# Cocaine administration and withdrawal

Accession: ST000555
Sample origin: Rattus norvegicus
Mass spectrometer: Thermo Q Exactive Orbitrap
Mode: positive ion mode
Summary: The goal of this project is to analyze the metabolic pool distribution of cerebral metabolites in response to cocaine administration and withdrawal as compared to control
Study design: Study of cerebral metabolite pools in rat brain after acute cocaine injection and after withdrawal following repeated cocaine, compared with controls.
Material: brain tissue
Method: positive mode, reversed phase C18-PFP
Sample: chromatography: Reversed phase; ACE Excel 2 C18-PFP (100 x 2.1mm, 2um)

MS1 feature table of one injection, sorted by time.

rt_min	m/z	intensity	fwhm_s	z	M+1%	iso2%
5.52	306.2	3.4e4	3	-	-	-
5.52	204.2	3.3e4	11	-	-	-
5.52	438.4	3.1e4	4	-	-	-
5.52	166.1	3.1e4	4	-	-	-
5.52	274.3	2.9e4	3	-	-	-
5.52	311.3	2.9e4	4	-	-	-
5.52	477.3	2.9e4	4	-	-	-
5.52	535.5	2.8e4	4	-	-	-
5.52	531.5	2.8e4	9	-	-	-
5.53	268.6	2.7e4	4	-	-	-
5.53	351.4	8.6e4	2	1	21	-
5.53	663.4	6.4e4	4	-	-	-
5.53	333.2	4.9e4	3	-	-	-
5.54	664.3	7.1e4	4	-	-	-
5.54	679.8	6.1e4	3	-	-	-
5.54	496.3	6.0e4	3	-	-	-
5.54	420.1	4.1e4	4	-	-	-
5.54	425.4	4.0e4	4	-	-	-
5.54	345.3	3.1e4	3	-	-	-
5.55	332.1	9.6e4	7	-	-	-
5.55	331.3	4.5e4	4	-	-	-
5.55	297.3	3.3e4	4	-	-	-
5.56	379.3	6.9e4	2	-	-	-
5.56	330.2	6.3e4	3	-	-	-
5.56	395.5	5.9e4	2	-	-	-
5.56	292.2	4.7e4	2	-	-	-
5.56	315.2	4.5e4	8	-	-	-
5.56	336.3	4.2e4	3	-	-	-
5.56	680.4	7.0e4	3	1	55	-
5.58	325.3	1.3e5	2	-	-	-
5.58	636.2	1.2e5	2	1	55	-
5.58	308.5	1.1e5	2	-	-	-
5.58	502.3	1.1e5	2	1	33	-
5.58	677.8	9.3e4	2	-	-	-
5.58	303.4	6.5e4	2	-	-	-
5.58	679.2	6.2e4	2	-	-	-
5.58	641.3	6.0e4	3	-	-	-
5.58	638.2	5.8e4	6	-	-	-
5.58	326.3	5.1e4	2	-	-	-
5.58	309.3	4.5e4	2	-	-	-
5.58	341.3	3.6e4	6	-	-	-
5.58	676.7	3.3e4	2	-	-	-
5.58	317.3	1.1e5	2	1	32	-
5.58	371.5	6.6e4	2	-	-	-
5.58	316.3	6.4e4	2	-	-	-
5.58	355.3	5.4e4	2	-	-	-
5.58	615.6	2.7e4	6	-	-	-
5.60	422.2	7.0e4	2	1	39	20
5.61	296.2	1.1e5	2	1	33	-
5.61	301.3	9.1e4	3	1	30	-
5.61	593.7	8.1e4	1	-	-	-
5.61	335.3	7.3e4	3	-	-	-
5.61	427.3	5.5e4	3	1	43	-
5.61	613.2	3.9e4	3	-	-	-
5.61	279.2	3.5e4	3	-	-	-
5.61	200.2	4.5e4	4	-	-	-
5.61	271.2	3.8e4	3	-	-	-
5.61	329.3	3.3e4	6	-	-	-
5.61	881.0	3.2e4	6	-	-	-
5.61	432.3	2.8e4	8	-	-	-
5.61	585.3	2.7e4	4	-	-	-
5.62	669.1	3.6e4	3	-	-	-
5.62	283.2	2.9e4	8	-	-	-
5.63	456.4	5.0e4	3	-	-	-
5.63	665.4	4.2e4	8	-	-	-
5.64	256.3	6.6e4	3	-	-	-
5.64	689.6	5.5e4	2	-	-	-
5.64	398.2	4.7e4	4	-	-	-
5.64	196.1	3.1e4	16	-	-	-
5.65	639.3	3.8e4	11	-	-	-
5.65	399.3	2.8e4	3	-	-	-
5.65	346.2	7.7e4	3	-	-	-
5.65	351.4	5.6e4	2	-	-	-
5.65	567.3	4.9e4	2	-	-	-
5.65	640.2	4.4e4	16	-	-	-
5.65	888.5	4.0e4	14	-	-	-
5.65	908.0	3.8e4	4	1	58	-
5.65	864.6	3.2e4	12	-	-	-
5.65	553.0	3.1e4	6	-	-	-
5.65	554.2	3.0e4	9	-	-	-
5.66	690.2	9.5e4	22	1	54	-
5.66	345.1	8.8e4	2	-	-	-
5.66	718.4	7.2e4	4	1	51	27
5.66	562.5	5.5e4	2	-	-	-
5.66	547.3	5.2e4	2	-	-	-
5.66	563.3	5.0e4	2	-	-	-
5.66	565.3	4.5e4	3	-	-	-
5.66	464.6	4.2e4	2	1	45	-
5.66	455.4	4.1e4	17	-	-	-
5.66	687.8	3.9e4	10	-	-	-
5.66	905.1	3.8e4	4	-	-	-
5.66	647.7	3.8e4	5	-	-	-
5.66	714.1	3.8e4	4	1	70	-
5.66	590.8	3.5e4	4	-	-	-
5.66	479.0	3.1e4	6	-	-	-
5.66	760.4	3.1e4	6	-	-	-
5.66	592.5	2.7e4	3	-	-	-
5.67	344.4	1.2e5	2	-	-	-
5.67	336.5	6.9e4	2	-	-	-
5.67	708.3	6.3e4	3	1	61	-
5.67	352.4	4.8e4	2	-	-	-
5.67	479.4	3.7e4	5	-	-	-
5.67	882.9	3.4e4	10	1	51	-
5.67	752.6	2.8e4	6	1	65	-
5.67	906.7	2.7e4	3	-	-	-
5.67	342.3	6.9e4	3	-	-	-
5.67	648.5	6.1e4	3	-	-	-
5.67	354.5	5.8e4	3	-	-	-
5.67	324.8	3.9e4	2	-	-	-
5.68	682.6	5.2e4	2	1	61	-
5.68	331.3	4.6e4	5	-	-	-
5.68	347.3	4.1e4	7	-	-	-
5.68	687.4	3.0e4	5	-	-	-
5.69	305.3	8.4e4	2	1	34	-
5.69	640.0	6.0e4	13	-	-	-
5.69	361.2	4.9e4	2	-	-	-
5.69	359.3	3.9e4	3	-	-	-
5.69	845.5	3.2e4	23	-	-	-
5.69	663.0	2.8e4	3	-	-	-
5.70	903.9	4.3e4	7	-	-	-
5.70	921.5	3.8e4	15	-	-	-
5.70	363.2	3.6e4	4	-	-	-
5.70	433.2	3.2e4	7	-	-	-
5.70	282.4	5.9e4	4	-	-	-
5.70	191.2	5.8e4	23	-	-	-
5.70	234.1	4.1e4	4	-	-	-
5.70	269.0	2.8e4	4	-	-	-
5.70	656.3	2.8e4	13	-	-	-
5.71	844.4	6.6e4	11	-	-	-
5.71	894.5	3.9e4	19	1	70	-
5.71	886.5	2.7e4	7	-	-	-
5.72	357.2	1.2e5	2	1	26	-
5.72	339.3	5.4e4	3	1	35	-
5.72	604.6	5.2e4	2	-	-	-
5.72	736.7	4.6e4	2	-	-	-
5.72	614.8	4.6e4	4	-	-	-
5.72	616.7	4.3e4	2	-	-	-
5.72	617.5	4.1e4	3	-	-	-
5.72	904.6	3.4e4	5	-	-	-
5.72	281.2	3.3e4	8	-	-	-
5.72	303.3	2.8e4	3	-	-	-
5.72	337.2	1.1e5	3	1	26	-
5.72	615.8	3.8e4	3	-	-	-
5.72	876.7	3.6e4	8	1	78	-
5.72	203.1	3.5e4	23	-	-	-
5.72	490.3	3.5e4	2	-	-	-
5.72	516.3	2.8e4	4	-	-	-
5.72	387.2	2.8e4	5	-	-	-
5.72	365.3	2.7e4	7	-	-	-
5.73	879.8	5.3e4	6	-	-	-
5.73	665.5	5.2e4	2	-	-	-
5.73	548.1	4.4e4	4	-	-	-
5.73	606.4	4.3e4	11	-	-	-
5.73	95.9	4.2e4	4	-	-	-
5.73	692.2	4.1e4	13	-	-	-
5.73	890.6	3.3e4	4	-	-	-
5.73	869.8	3.2e4	10	-	-	-
5.73	697.9	3.2e4	12	-	-	-
5.73	453.3	3.0e4	4	-	-	-
5.73	889.6	2.9e4	15	-	-	-
5.74	298.3	3.9e4	4	-	-	-
5.74	192.3	3.4e4	5	-	-	-
5.74	905.7	3.0e4	7	-	-	-
5.75	538.3	5.6e4	5	1	44	-
5.75	537.5	2.9e4	7	-	-	-
5.75	720.5	2.7e4	5	-	-	-
5.76	721.2	1.3e5	2	1	43	19
5.76	361.2	6.9e4	2	-	-	-
5.76	205.2	4.1e4	29	-	-	-
5.76	388.2	3.5e4	4	-	-	-
5.76	217.1	3.3e4	18	-	-	-
5.77	308.3	5.1e4	3	-	-	-
5.77	440.1	3.0e4	3	-	-	-
5.77	268.4	2.8e4	7	-	-	-
5.77	383.4	2.8e4	6	-	-	-
5.78	283.1	4.9e4	7	-	-	-
5.79	300.2	1.1e5	2	-	-	-
5.79	315.1	5.9e4	3	-	-	-
5.79	301.2	4.1e4	2	-	-	-
5.79	329.4	2.8e4	6	-	-	-
5.80	642.2	5.1e4	10	-	-	-
5.81	200.9	9.3e4	8	-	-	-
5.81	129.2	2.9e4	24	-	-	-
5.81	798.5	2.8e4	5	-	-	-
5.81	332.1	6.5e4	3	-	-	-
5.82	288.3	4.8e4	10	-	-	-
5.83	180.2	7.9e4	18	-	-	-
5.83	639.5	3.0e4	5	-	-	-
5.84	871.5	9.9e4	12	-	-	-
5.84	633.5	4.0e4	4	-	-	-
5.84	697.5	3.3e4	7	-	-	-
5.84	669.0	3.3e4	12	-	-	-
5.84	897.6	3.1e4	4	-	-	-
5.85	167.1	1.1e5	23	1	18	-
5.85	920.4	5.3e4	5	-	-	-
5.85	598.7	5.3e4	3	-	-	-
5.85	869.9	3.9e4	3	-	-	-
5.85	408.3	3.9e4	3	-	-	-
5.85	614.2	3.9e4	6	-	-	-
5.85	633.2	3.6e4	5	-	-	-
